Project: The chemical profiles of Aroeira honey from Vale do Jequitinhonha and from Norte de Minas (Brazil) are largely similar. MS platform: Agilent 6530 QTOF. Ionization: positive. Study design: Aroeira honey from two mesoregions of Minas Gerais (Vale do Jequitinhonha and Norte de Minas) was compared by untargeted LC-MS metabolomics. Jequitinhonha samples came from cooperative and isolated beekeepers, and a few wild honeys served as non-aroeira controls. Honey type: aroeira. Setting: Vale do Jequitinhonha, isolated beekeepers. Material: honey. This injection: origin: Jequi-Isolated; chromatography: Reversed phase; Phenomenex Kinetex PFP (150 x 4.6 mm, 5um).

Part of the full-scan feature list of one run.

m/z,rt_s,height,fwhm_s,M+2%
136.077,178,1.2e3,8,-
305.138,178,1.1e3,3,-
120.055,178,9.5e2,12,-
171.022,178,9.0e2,10,-
112.997,179,1.1e3,11,-
111.054,179,1.0e3,4,-
294.109,179,9.4e2,11,-
286.091,179,9.2e2,3,-
198.112,179,9.0e2,6,-
128.951,179,2.6e3,5,-
126.091,179,2.1e3,5,-
185.043,179,1.5e3,6,-
200.092,179,1.1e3,8,-
279.040,179,1.1e3,8,-
292.137,179,9.3e2,7,-
179.070,179,8.4e2,11,-
175.017,179,8.4e2,9,-
154.087,180,1.8e3,8,-
205.061,180,1.4e3,8,-
109.945,180,1.1e3,4,-
302.144,180,3.0e3,12,-
290.092,180,2.0e3,11,-
149.060,180,1.6e3,6,-
114.065,180,1.4e3,12,-
247.079,180,1.3e3,5,-
350.116,180,1.0e3,5,-
215.014,180,9.4e2,14,-
158.080,180,9.0e2,4,-
254.995,181,1.5e3,18,-
111.007,181,8.7e2,6,-
317.084,181,2.4e3,9,-
305.085,181,1.7e3,9,-
333.114,181,1.3e3,6,-
142.947,181,1.1e3,35,-
292.140,181,1.1e3,7,-
310.139,181,1.1e3,9,-
342.135,181,1.0e3,3,-
311.137,181,1.0e3,14,-
150.080,181,8.7e2,4,-
277.001,181,8.4e2,7,-
167.030,182,1.5e3,7,-
382.084,182,8.4e2,11,-
297.242,182,1.0e3,8,-
353.305,182,9.8e2,6,-
172.097,183,2.1e3,7,-
182.965,183,1.2e3,14,-
130.050,183,1.1e3,7,-
129.006,183,9.7e2,4,-
144.066,183,1.7e3,5,-
497.145,183,1.6e3,5,-
174.989,183,1.0e3,4,-
427.077,184,1.0e3,17,-
239.013,184,9.3e2,7,-
142.905,184,8.3e2,4,-
124.039,184,2.4e3,5,-
261.096,184,1.4e3,9,-
427.072,184,1.3e3,8,-
280.997,184,8.6e2,3,-
322.147,184,8.4e2,5,-
110.071,185,1.9e3,18,-
309.125,185,9.2e2,16,-
529.163,185,8.7e2,8,-
122.969,185,1.4e3,5,-
394.171,185,1.1e3,7,-
393.100,185,1.1e3,27,-
239.018,185,9.5e2,7,-
180.975,186,1.8e3,19,-
314.086,186,1.5e3,4,-
322.151,186,1.3e3,13,-
234.091,186,1.3e3,5,-
116.931,186,1.2e3,21,-
146.080,186,1.3e3,5,-
272.964,186,1.3e3,7,-
100.958,186,1.2e3,8,-
102.944,187,1.3e3,9,-
156.103,187,1.0e3,5,-
433.017,187,9.8e2,8,-
109.054,187,8.9e2,4,-
298.117,187,1.7e3,6,-
167.034,187,1.4e3,11,-
132.101,187,8.7e2,6,-
417.043,187,8.5e2,6,-
217.125,188,1.7e3,6,-
205.065,188,1.3e3,7,-
130.991,188,1.3e3,4,-
445.796,188,1.2e3,30,-
198.114,188,1.2e3,11,-
527.390,188,1.2e3,3,-
207.029,188,1.0e3,8,-
414.270,189,2.0e3,22,-
141.005,189,1.4e3,6,-
128.107,189,9.1e2,10,-
102.091,189,8.4e2,7,-
241.944,189,2.5e3,57,-
160.098,189,1.1e3,4,-
241.028,189,9.4e2,6,-
122.096,190,2.5e3,4,-
109.944,190,1.6e3,3,-
178.099,190,1.2e3,5,-
234.088,190,1.2e3,4,-
161.095,190,1.0e3,10,-
193.930,190,9.4e2,19,-
259.038,190,8.5e2,2,-
281.143,190,2.6e3,10,-
149.061,190,1.4e3,6,-
318.127,190,1.0e3,11,-
219.021,191,1.2e3,8,-
125.020,191,1.1e3,12,-
174.993,191,1.1e3,9,-
264.996,191,9.7e2,3,-
273.185,191,9.4e2,15,-
114.090,191,8.5e2,8,-
441.297,192,1.3e3,18,-
178.096,192,1.2e3,4,-
414.270,192,2.0e3,101,-
127.073,193,9.8e2,17,-
239.013,193,9.5e2,3,-
219.050,193,8.6e2,4,-
174.967,193,1.2e3,13,-
394.169,193,8.9e2,5,-
185.042,194,1.4e3,7,-
156.979,194,8.6e2,8,-
382.148,194,1.6e3,86,-
332.966,194,9.9e2,5,-
250.089,194,9.0e2,7,-
162.076,195,2.6e3,4,-
156.957,195,9.9e2,9,-
249.044,195,8.5e2,8,-
246.135,195,1.2e3,7,-
260.115,196,1.2e3,8,-
141.960,196,1.0e3,24,-
124.963,196,9.6e2,9,-
265.026,196,2.1e3,4,-
100.956,196,1.0e3,3,-
112.956,197,1.6e3,5,-
198.931,197,1.0e3,17,-
185.039,197,9.3e2,2,-
102.944,197,8.9e2,10,-
381.085,197,1.6e3,5,-
219.047,197,1.2e3,21,-
219.017,198,9.4e2,3,-
261.098,198,2.0e3,5,-
137.964,198,1.2e3,8,-
256.994,198,1.0e3,4,-
270.970,198,9.8e2,4,-
190.144,198,9.7e2,3,-
114.970,198,9.1e2,10,-
234.089,198,8.9e2,4,-
198.968,198,8.6e2,4,-
259.081,199,1.3e3,5,-
150.112,199,1.2e3,5,-
212.926,199,1.0e3,17,-
309.122,199,9.7e2,3,-
329.173,200,3.2e3,4,-
393.298,200,3.2e3,17,-
315.158,200,2.4e3,5,-
109.944,200,2.3e3,3,-
255.269,200,1.7e3,3,-
125.927,200,1.4e3,3,-
353.302,200,1.3e3,9,-
271.264,200,1.3e3,5,-
261.042,200,1.2e3,3,-
441.802,200,1.2e3,27,-
129.055,200,1.0e3,10,-
109.102,200,9.7e2,11,-
271.206,200,8.7e2,17,-
279.159,200,1.8e3,5,-
464.374,200,1.7e3,3,-
142.087,200,1.6e3,5,-
172.098,200,1.4e3,3,-
167.032,200,1.2e3,10,-
179.072,200,1.2e3,11,-
158.091,200,9.8e2,3,-
133.063,200,8.6e2,8,-
126.988,200,8.5e2,13,-
297.278,200,8.4e2,6,-
207.033,201,1.1e3,9,-
943.990,201,1.0e3,7,-
142.907,201,1.0e3,10,-
124.895,201,8.6e2,12,-
135.118,201,8.5e2,3,-
309.127,201,1.1e3,7,-
218.933,201,9.6e2,5,-
313.176,201,9.2e2,4,-
424.181,202,2.1e3,4,-
145.010,202,9.8e2,9,-
140.107,202,9.5e2,5,-
124.040,202,2.9e3,3,-
200.127,202,2.7e3,4,-
333.115,202,2.2e3,3,-
380.193,202,1.8e3,3,-
276.091,202,1.7e3,4,-
136.077,202,1.3e3,3,-
128.106,202,1.1e3,4,-
488.174,202,9.3e2,3,-
233.136,202,9.1e2,4,-
437.128,203,3.2e3,2,-
312.114,203,2.2e3,3,-
476.137,203,2.1e3,2,-
324.156,203,2.1e3,3,-
